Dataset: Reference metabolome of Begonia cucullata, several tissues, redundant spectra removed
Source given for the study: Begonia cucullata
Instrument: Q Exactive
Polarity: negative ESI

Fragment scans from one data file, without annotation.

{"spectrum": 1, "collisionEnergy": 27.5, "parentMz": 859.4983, "peak_list": [[859.4999,57],[823.5193,17],[805.5107,53],[736.4445,7],[543.2850,7],[525.2693,8],[325.2015,21],[307.1923,35],[289.1811,7],[279.2326,100],[277.2170,13],[253.0918,16],[235.0816,11],[209.1180,15],[136.8917,14],[116.9289,8],[88.9881,10],[61.9883,11]]}

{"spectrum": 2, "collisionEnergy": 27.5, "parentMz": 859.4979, "peak_list": [[859.4968,51],[823.5264,14],[564.3076,6],[563.3044,20],[545.2975,26],[513.3052,8],[328.2203,9],[327.2174,97],[309.2074,28],[291.1963,6],[278.2206,6],[277.2171,100],[253.0927,44],[235.0822,28],[229.1441,7],[171.1025,8],[116.9283,7],[61.9883,13]]}

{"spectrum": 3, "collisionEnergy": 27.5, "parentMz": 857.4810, "peak_list": [[857.4794,20],[851.5044,8],[821.4992,22],[804.4989,18],[803.4935,84],[523.8881,8],[314.3916,7],[305.1759,21],[287.1645,11],[279.2330,100],[277.2175,22],[235.0824,9],[209.1178,20],[204.1972,7],[197.1187,12],[87.0085,7],[70.0997,7],[61.9882,21]]}

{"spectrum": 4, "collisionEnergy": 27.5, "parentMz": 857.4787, "peak_list": [[857.4894,24],[821.5067,29],[804.5022,23],[803.4946,100],[752.4332,9],[723.4316,13],[559.2716,6],[541.2651,30],[523.2567,11],[323.1857,10],[305.1757,43],[279.2325,52],[277.2172,11],[277.1813,6],[253.0919,7],[209.1185,39],[197.1184,9],[61.9883,21]]}

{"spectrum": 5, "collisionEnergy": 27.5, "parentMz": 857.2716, "peak_list": [[465.0943,2],[464.0914,11],[463.0880,100],[393.1765,1],[302.0372,3],[301.0343,29],[300.0273,72],[272.0292,3],[271.0247,32],[255.0298,13],[243.0297,5],[227.0342,1],[178.9986,3],[163.0040,1],[151.0036,7],[121.0294,1],[107.0136,2],[85.0294,2]]}

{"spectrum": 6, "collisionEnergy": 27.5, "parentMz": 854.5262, "peak_list": [[80.9652,3],[61.9883,100]]}

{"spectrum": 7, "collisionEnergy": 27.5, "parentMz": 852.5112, "peak_list": [[61.9883,100]]}

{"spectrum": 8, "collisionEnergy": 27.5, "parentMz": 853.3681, "peak_list": [[327.2179,1],[309.2075,1],[117.9287,4],[117.0194,3],[116.9286,100],[99.9258,12],[73.0294,1],[61.9883,1]]}

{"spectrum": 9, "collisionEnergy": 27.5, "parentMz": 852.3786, "peak_list": [[307.1917,2],[289.1805,2],[209.1181,1],[61.9883,100]]}

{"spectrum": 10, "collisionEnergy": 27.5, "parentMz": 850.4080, "peak_list": [[61.9883,100]]}

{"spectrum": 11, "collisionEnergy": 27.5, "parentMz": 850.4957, "peak_list": [[69.3696,1],[61.9883,100]]}

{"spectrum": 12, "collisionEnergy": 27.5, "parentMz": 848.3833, "peak_list": [[61.9883,100]]}

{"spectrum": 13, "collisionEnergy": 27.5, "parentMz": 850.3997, "peak_list": [[309.2067,2],[305.1758,1],[291.1961,1],[289.1802,2],[209.1186,1],[197.1181,1],[171.1026,1],[61.9883,100]]}

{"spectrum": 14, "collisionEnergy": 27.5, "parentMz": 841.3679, "peak_list": [[117.9288,5],[117.0195,3],[116.9286,100],[99.9259,13],[73.0294,2],[61.9883,2]]}

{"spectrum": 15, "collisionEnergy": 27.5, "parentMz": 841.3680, "peak_list": [[117.9287,5],[117.0193,3],[116.9286,100],[99.9259,12],[73.0295,1],[61.9883,2]]}

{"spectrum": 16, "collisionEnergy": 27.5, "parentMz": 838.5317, "peak_list": [[61.9883,100]]}

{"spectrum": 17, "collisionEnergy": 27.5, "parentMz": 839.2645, "peak_list": [[117.9287,5],[116.9286,100],[99.9258,10],[61.9883,1],[59.0138,1]]}

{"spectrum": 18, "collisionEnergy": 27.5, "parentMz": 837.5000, "peak_list": [[837.5001,3],[819.4832,3],[545.2969,12],[310.2106,9],[309.2070,100],[293.2123,4],[292.2002,4],[291.1966,45],[273.1869,3],[253.0928,7],[247.2064,5],[209.1187,4],[197.1183,4],[181.1239,3],[101.0244,3],[89.0245,2],[71.0138,4],[59.0138,3]]}

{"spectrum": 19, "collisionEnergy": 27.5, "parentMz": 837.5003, "peak_list": [[837.4991,3],[545.2964,8],[527.2859,2],[310.2106,9],[309.2069,100],[293.2125,4],[292.1999,5],[291.1965,57],[253.0929,9],[247.2062,5],[235.0826,3],[197.1184,4],[181.1236,2],[165.1285,4],[101.0244,4],[89.0244,3],[71.0138,4],[59.0138,4]]}

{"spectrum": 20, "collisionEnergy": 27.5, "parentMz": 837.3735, "peak_list": [[341.2335,1],[277.2174,2],[117.9288,5],[117.0194,3],[116.9286,100],[99.9259,11],[73.0294,1],[61.9884,1]]}

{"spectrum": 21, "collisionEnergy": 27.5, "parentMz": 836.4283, "peak_list": [[116.9286,1],[61.9883,100]]}

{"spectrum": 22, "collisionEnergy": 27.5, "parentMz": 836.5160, "peak_list": [[61.9883,100]]}

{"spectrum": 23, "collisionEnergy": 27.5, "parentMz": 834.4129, "peak_list": [[309.2058,2],[307.1913,1],[291.1955,1],[61.9883,100],[59.0138,1]]}

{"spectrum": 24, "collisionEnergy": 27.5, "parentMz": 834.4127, "peak_list": [[126.9052,2],[116.9286,2],[61.9883,100]]}

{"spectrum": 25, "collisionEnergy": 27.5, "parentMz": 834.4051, "peak_list": [[61.9883,100]]}

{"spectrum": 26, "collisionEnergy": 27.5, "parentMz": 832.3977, "peak_list": [[116.9286,2],[61.9883,100]]}

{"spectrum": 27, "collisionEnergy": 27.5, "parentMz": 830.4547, "peak_list": [[61.9883,100]]}

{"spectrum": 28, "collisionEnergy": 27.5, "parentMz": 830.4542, "peak_list": [[61.9883,100]]}

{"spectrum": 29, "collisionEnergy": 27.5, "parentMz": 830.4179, "peak_list": [[61.9883,100]]}

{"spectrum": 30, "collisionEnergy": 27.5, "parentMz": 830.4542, "peak_list": [[61.9883,100]]}

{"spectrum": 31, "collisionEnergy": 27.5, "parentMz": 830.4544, "peak_list": [[61.9883,100]]}

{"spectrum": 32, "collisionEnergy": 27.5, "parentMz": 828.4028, "peak_list": [[88.9881,4],[61.9883,100]]}

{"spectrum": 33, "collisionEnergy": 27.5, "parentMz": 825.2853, "peak_list": [[117.9287,5],[117.0192,1],[116.9286,100],[99.9258,11]]}

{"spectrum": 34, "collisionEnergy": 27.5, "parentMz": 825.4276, "peak_list": [[223.1336,2],[89.0244,7],[88.9881,100],[88.0040,2],[61.9882,2],[60.9931,19]]}

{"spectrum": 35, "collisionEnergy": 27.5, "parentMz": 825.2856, "peak_list": [[117.9286,5],[117.0194,1],[116.9286,100],[99.9258,10]]}

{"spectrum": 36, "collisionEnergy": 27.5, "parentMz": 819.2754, "peak_list": [[440.1096,10],[439.1063,100],[424.0848,1],[379.1587,2],[141.9579,4],[125.0244,1],[110.9754,1],[101.0246,1],[99.0455,2],[96.9601,100],[85.0296,2],[79.9574,28],[61.9882,1],[59.0138,2],[57.0345,3]]}

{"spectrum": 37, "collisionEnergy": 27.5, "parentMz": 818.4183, "peak_list": [[61.9883,100]]}

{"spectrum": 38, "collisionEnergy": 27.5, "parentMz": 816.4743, "peak_list": [[80.9652,1],[61.9883,100]]}

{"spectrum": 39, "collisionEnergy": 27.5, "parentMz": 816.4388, "peak_list": [[61.9883,100]]}

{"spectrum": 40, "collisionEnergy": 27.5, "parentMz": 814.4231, "peak_list": [[61.9883,100]]}

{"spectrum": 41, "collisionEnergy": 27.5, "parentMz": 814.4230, "peak_list": [[61.9883,100]]}

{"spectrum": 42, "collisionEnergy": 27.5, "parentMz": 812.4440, "peak_list": [[88.9880,1],[61.9883,100]]}

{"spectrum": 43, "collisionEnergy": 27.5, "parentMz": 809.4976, "peak_list": [[593.5504,81],[331.3191,78],[277.2168,100],[234.0553,69],[149.9606,67],[137.8395,66],[105.9010,77]]}

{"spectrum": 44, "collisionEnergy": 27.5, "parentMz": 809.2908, "peak_list": [[117.9287,5],[117.0194,2],[116.9286,100],[99.9258,11],[61.9883,1]]}

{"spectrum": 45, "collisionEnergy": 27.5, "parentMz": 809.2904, "peak_list": [[117.9287,5],[117.0193,1],[116.9286,100],[99.9258,11],[61.9883,1]]}

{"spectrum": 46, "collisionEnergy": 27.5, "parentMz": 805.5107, "peak_list": [[569.4210,1],[529.3025,1],[294.2154,9],[293.2121,100],[275.2014,6],[256.1314,1],[253.0928,18],[223.1339,5],[195.1389,9],[161.0454,1],[113.0244,1],[101.0245,2],[89.0244,2],[71.0138,2],[61.9883,1],[59.0138,3]]}

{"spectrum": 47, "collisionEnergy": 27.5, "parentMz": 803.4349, "peak_list": [[803.4415,2],[277.2170,6],[253.1449,1],[171.1026,6],[61.9883,100]]}

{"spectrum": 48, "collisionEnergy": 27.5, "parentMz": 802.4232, "peak_list": [[61.9883,100]]}

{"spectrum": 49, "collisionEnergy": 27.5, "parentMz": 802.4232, "peak_list": [[277.2178,1],[69.2702,2],[61.9883,100]]}

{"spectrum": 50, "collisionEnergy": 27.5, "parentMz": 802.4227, "peak_list": [[61.9883,100]]}

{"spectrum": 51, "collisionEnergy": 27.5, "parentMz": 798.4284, "peak_list": [[61.9883,100]]}

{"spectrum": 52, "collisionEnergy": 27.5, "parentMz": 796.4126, "peak_list": [[61.9883,100]]}

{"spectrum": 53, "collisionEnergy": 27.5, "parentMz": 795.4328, "peak_list": [[117.9287,5],[117.0193,7],[116.9286,100],[99.9258,9],[73.0295,4]]}

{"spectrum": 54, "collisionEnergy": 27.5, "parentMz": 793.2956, "peak_list": [[117.9287,5],[117.0193,3],[116.9286,100],[99.9259,11],[73.0295,2]]}

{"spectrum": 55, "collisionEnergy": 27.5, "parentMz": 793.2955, "peak_list": [[117.9287,5],[117.0193,2],[116.9286,100],[99.9258,10],[73.0294,1]]}

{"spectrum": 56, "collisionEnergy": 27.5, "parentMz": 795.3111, "peak_list": [[117.9287,5],[117.0194,2],[116.9286,100],[99.9258,11],[73.0294,1],[61.9883,1]]}

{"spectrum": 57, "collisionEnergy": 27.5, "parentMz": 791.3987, "peak_list": [[791.3990,60],[527.2858,8],[445.2067,7],[310.2096,10],[309.2426,4],[309.2068,92],[292.1988,4],[291.1966,43],[253.0919,11],[235.0819,4],[227.1291,24],[210.1217,5],[209.1181,100],[171.1022,4],[116.9281,5],[78.9589,4],[61.9883,24],[59.0139,5]]}

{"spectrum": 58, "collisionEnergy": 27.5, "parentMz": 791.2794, "peak_list": [[117.9286,5],[117.0194,1],[116.9286,100],[99.9258,11],[61.9882,1]]}

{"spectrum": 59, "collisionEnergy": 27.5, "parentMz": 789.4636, "peak_list": [[453.2353,3],[294.2150,6],[293.2121,65],[275.2018,7],[253.0928,15],[235.0818,9],[223.1336,3],[218.1479,7],[217.1443,100],[195.1393,4],[161.0452,2],[113.0243,2],[101.0245,4],[89.0243,2],[85.0295,2],[71.0139,2],[61.9883,21],[59.0138,9]]}

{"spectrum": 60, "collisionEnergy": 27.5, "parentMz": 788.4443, "peak_list": [[61.9883,100]]}

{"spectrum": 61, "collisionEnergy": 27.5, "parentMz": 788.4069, "peak_list": [[61.9883,100]]}

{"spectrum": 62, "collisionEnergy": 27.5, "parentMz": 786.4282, "peak_list": [[61.9883,100]]}

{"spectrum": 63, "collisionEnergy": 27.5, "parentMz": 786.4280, "peak_list": [[61.9883,100]]}

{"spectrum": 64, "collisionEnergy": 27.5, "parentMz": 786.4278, "peak_list": [[61.9883,100]]}

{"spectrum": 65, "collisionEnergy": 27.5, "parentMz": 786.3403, "peak_list": [[61.9883,100]]}

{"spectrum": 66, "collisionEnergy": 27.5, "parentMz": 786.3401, "peak_list": [[61.9883,100]]}

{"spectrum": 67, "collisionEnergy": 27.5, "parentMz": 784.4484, "peak_list": [[61.9883,100]]}

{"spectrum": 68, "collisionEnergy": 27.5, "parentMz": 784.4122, "peak_list": [[61.9883,100]]}

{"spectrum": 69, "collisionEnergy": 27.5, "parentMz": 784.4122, "peak_list": [[209.1184,2],[116.9287,1],[61.9883,100]]}

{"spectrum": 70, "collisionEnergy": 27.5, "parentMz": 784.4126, "peak_list": [[61.9883,100]]}

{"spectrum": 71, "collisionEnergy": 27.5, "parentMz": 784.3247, "peak_list": [[61.9883,100]]}

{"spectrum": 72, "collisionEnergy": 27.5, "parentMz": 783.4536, "peak_list": [[278.2206,10],[277.2171,100],[253.0931,10],[235.0825,6],[227.1289,10],[210.1219,5],[209.1182,73],[165.1289,1],[163.1128,2],[113.0245,1],[101.0244,4],[89.0243,2],[87.0088,1],[83.0505,3],[80.0268,1],[71.0138,3],[61.9883,15],[59.0137,6]]}

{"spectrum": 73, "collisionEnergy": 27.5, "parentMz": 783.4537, "peak_list": [[445.2072,2],[278.2202,5],[277.2172,50],[253.0930,6],[235.0819,1],[227.1288,10],[210.1217,6],[209.1182,100],[165.1285,2],[163.1128,3],[113.0243,1],[101.0244,2],[89.0245,2],[83.0503,5],[81.0346,1],[71.0137,2],[61.9883,4],[59.0138,4]]}

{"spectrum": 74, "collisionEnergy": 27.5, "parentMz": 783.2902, "peak_list": [[223.1337,1],[117.9287,5],[117.0193,1],[116.9286,100],[99.9258,11]]}
